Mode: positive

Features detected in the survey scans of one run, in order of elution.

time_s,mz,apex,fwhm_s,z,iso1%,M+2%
1006,547.489,2.5e1,5,-,-,-
1006,355.284,2.2e1,3,-,-,-
1006,273.167,1.9e1,5,-,-,-
1006,756.726,1.6e1,8,-,-,-
1006,672.620,4.7e1,3,-,-,-
1006,649.627,4.0e1,5,-,-,-
1006,565.552,3.9e1,19,-,-,-
1006,640.581,3.0e1,5,-,-,-
1006,570.475,2.9e1,4,-,-,-
1006,217.109,2.4e1,6,-,-,-
1006,571.495,2.3e1,4,-,-,-
1006,511.503,2.3e1,9,-,-,-
1006,489.345,1.8e1,4,-,-,-
1006,136.024,1.8e1,6,-,-,-
1007,635.625,4.5e1,9,-,-,-
1007,567.566,4.1e1,10,-,-,-
1007,619.591,3.9e1,5,-,-,-
1007,627.579,3.0e1,3,-,-,-
1007,625.635,2.7e1,6,-,-,-
1007,494.479,1.9e1,7,-,-,-
1007,519.463,1.8e1,6,-,-,-
1007,742.732,1.5e1,5,-,-,-
1007,578.572,6.0e1,4,-,-,-
1007,664.676,4.6e1,4,-,-,-
1007,614.556,4.3e1,7,-,-,-
1007,657.598,3.3e1,9,-,-,-
1007,331.213,1.3e1,6,-,-,-
1008,646.623,5.9e1,9,-,-,-
1008,618.587,5.7e1,6,-,-,-
1008,613.537,2.2e1,4,-,-,-
1008,751.738,1.5e1,8,-,-,-
1008,749.554,1.1e1,4,-,-,-
1008,644.606,4.8e1,17,-,-,-
1008,588.546,4.4e1,11,-,-,-
1008,540.543,4.3e1,10,-,-,-
1008,763.529,2.5e1,4,-,-,-
1008,533.487,2.4e1,9,-,-,-
1008,525.520,2.1e1,6,-,-,-
1008,335.282,1.8e1,4,-,-,-
1008,479.430,1.4e1,6,-,-,-
1009,112.089,2.1e1,9,-,-,-
1009,170.100,1.4e1,6,-,-,-
1009,680.695,3.7e1,5,-,-,-
1009,676.666,3.5e1,4,-,-,-
1009,750.525,2.6e1,3,-,-,-
1009,545.471,2.4e1,5,-,-,-
1009,341.270,2.2e1,11,-,-,-
1009,625.535,1.7e1,8,-,-,-
1009,265.972,1.3e1,6,-,-,-
1010,662.656,5.7e1,7,-,-,-
1010,648.631,5.6e1,4,-,-,-
1010,568.585,5.3e1,9,-,-,-
1010,574.529,4.2e1,5,-,-,-
1010,548.520,3.9e1,5,-,-,-
1010,534.497,3.8e1,7,-,-,-
1010,619.447,2.9e1,5,-,-,-
1010,670.636,2.6e1,5,-,-,-
1010,584.603,2.2e1,5,-,-,-
1010,539.181,1.7e1,3,-,-,-
1010,357.267,4.3e1,6,-,-,-
1010,684.646,2.9e1,9,-,-,-
1010,736.694,2.5e1,3,-,-,-
1010,129.993,2.0e1,4,-,-,-
1010,498.494,1.8e1,3,-,-,-
1011,579.571,4.9e1,7,-,-,-
1011,536.519,4.1e1,5,-,-,-
1011,524.511,3.9e1,6,-,-,-
1011,526.535,3.6e1,7,-,-,-
1011,357.260,3.4e1,6,-,-,-
1011,601.534,3.1e1,4,-,-,-
1011,313.238,3.1e1,9,-,-,-
1011,510.502,2.8e1,10,-,-,-
1011,583.592,2.6e1,5,-,-,-
1011,494.469,2.4e1,6,-,-,-
1011,571.484,2.3e1,7,-,-,-
1011,273.172,1.8e1,5,-,-,-
1011,358.279,1.4e1,3,-,-,-
1011,610.614,6.0e1,11,-,-,-
1011,538.527,4.8e1,7,-,-,-
1011,569.573,2.8e1,7,-,-,-
1011,586.544,2.5e1,4,-,-,-
1011,605.412,2.4e1,4,-,-,-
1012,590.565,5.4e1,9,-,-,-
1012,649.638,4.8e1,9,-,-,-
1012,671.619,3.6e1,5,-,-,-
1012,591.562,4.7e1,7,-,-,-
1012,577.541,4.7e1,15,-,-,-
1012,688.665,4.3e1,3,-,-,-
1012,406.337,3.4e1,5,-,-,-
1012,603.554,3.3e1,3,-,-,-
1012,597.615,3.1e1,4,-,-,-
1012,682.625,2.6e1,4,-,-,-
1012,641.577,2.5e1,3,-,-,-
1012,261.143,2.3e1,5,-,-,-
1012,250.183,1.9e1,5,-,-,-
1012,355.289,1.7e1,4,-,-,-
1012,457.347,1.5e1,5,-,-,-
1012,147.940,1.3e1,9,-,-,-
1013,646.615,6.0e1,8,-,-,-
1013,595.597,4.6e1,9,-,-,-
1013,750.532,3.2e1,3,-,-,-
1013,575.527,3.2e1,9,-,-,-
1013,525.513,3.0e1,9,-,-,-
1013,506.474,2.0e1,9,-,-,-
1013,562.533,5.1e1,4,-,-,-
1013,554.568,4.9e1,24,-,-,-
1013,385.289,3.1e1,5,-,-,-
1013,392.290,3.0e1,5,-,-,-
1013,509.480,2.3e1,8,-,-,-
1014,604.577,5.9e1,13,-,-,-
1014,624.625,5.6e1,10,-,-,-
1014,663.645,4.6e1,6,-,-,-
1014,617.571,4.2e1,15,-,-,-
1014,537.510,3.4e1,10,-,-,-
1014,699.645,3.1e1,5,-,-,-
1014,742.671,2.2e1,4,-,-,-
1014,558.489,1.9e1,3,-,-,-
1014,637.645,4.6e1,8,-,-,-
1014,690.670,4.5e1,6,-,-,-
1014,666.669,3.8e1,4,-,-,-
1014,573.507,2.9e1,10,-,-,-
1014,611.635,2.7e1,10,-,-,-
1014,487.369,2.3e1,23,-,-,-
1014,516.439,1.2e1,5,-,-,-
1015,650.656,5.5e1,14,-,-,-
1015,564.547,5.4e1,9,-,-,-
1015,623.619,4.7e1,6,-,-,-
1015,603.547,4.4e1,4,-,-,-
1015,601.543,4.0e1,20,-,-,-
1015,549.509,3.7e1,8,-,-,-
1015,718.703,3.3e1,6,-,-,-
1015,671.614,3.1e1,4,-,-,-
1015,584.616,2.1e1,3,-,-,-
1015,484.480,2.0e1,10,-,-,-
1015,482.403,1.9e1,5,-,-,-
1015,764.706,1.7e1,5,-,-,-
1015,778.720,1.7e1,4,-,-,-
1015,664.654,5.2e1,8,-,-,-
1015,619.591,5.1e1,6,-,-,-
1015,605.570,4.9e1,3,-,-,-
1015,673.634,4.7e1,5,-,-,-
1015,538.538,4.7e1,9,-,-,-
1015,659.617,4.3e1,7,-,-,-
1015,519.456,3.0e1,4,-,-,-
1015,560.515,3.0e1,3,-,-,-
1015,655.591,3.0e1,6,-,-,-
1015,684.631,2.8e1,5,-,-,-
1015,657.611,2.8e1,3,-,-,-
1015,102.127,2.7e1,9,-,-,-
1015,508.472,2.2e1,6,-,-,-
1015,527.537,1.7e1,6,-,-,-
1015,731.688,1.7e1,3,-,-,-
1015,124.091,1.4e1,9,-,-,-
1016,610.624,5.4e1,4,-,-,-
1016,582.596,5.3e1,10,-,-,-
1016,577.550,4.5e1,8,-,-,-
1016,414.280,3.3e1,5,-,-,-
1016,313.242,2.9e1,2,-,-,-
1016,520.487,2.8e1,3,-,-,-
1016,512.519,2.4e1,9,-,-,-
1016,658.511,2.3e1,8,-,-,-
1016,482.466,2.1e1,5,-,-,-
1016,129.988,1.9e1,4,-,-,-
1016,590.558,5.8e1,11,-,-,-
1016,660.636,5.8e1,11,-,-,-
1016,664.669,5.4e1,5,-,-,-
1016,652.664,4.5e1,5,-,-,-
1016,621.616,4.5e1,3,-,-,-
1016,670.605,3.0e1,3,-,-,-
1016,585.503,2.8e1,6,-,-,-
1016,584.605,2.3e1,5,-,-,-
1016,521.485,2.2e1,5,-,-,-
1016,739.683,1.9e1,5,-,-,-
1016,493.443,1.6e1,3,-,-,-
1017,686.658,3.8e1,4,-,-,-
1017,685.641,3.3e1,5,-,-,-
1017,535.500,2.9e1,6,-,-,-
1017,539.536,2.6e1,5,-,-,-
1017,738.703,2.1e1,5,-,-,-
1017,638.648,5.7e1,3,-,-,-
1017,616.575,5.2e1,17,-,-,-
1017,692.689,4.5e1,8,-,-,-
1017,445.320,3.3e1,5,-,-,-
1017,597.626,2.6e1,6,-,-,-
1017,508.481,2.3e1,5,-,-,-
1017,112.087,2.1e1,8,-,-,-
1017,653.565,2.1e1,3,-,-,-
1017,492.461,1.7e1,4,-,-,-
1018,567.578,3.3e1,6,-,-,-
1018,546.505,2.7e1,2,-,-,-
1018,701.676,1.8e1,4,-,-,-
1018,689.532,1.6e1,5,-,-,-
1018,102.090,1.4e1,4,-,-,-
1018,958.551,5.0e1,5,-,-,-
1018,524.521,4.1e1,3,-,-,-
1018,654.593,3.3e1,4,-,-,-
1018,710.688,2.0e1,4,-,-,-
1019,619.598,3.8e1,4,-,-,-
1019,690.689,3.4e1,2,-,-,-
1019,629.578,3.2e1,10,-,-,-
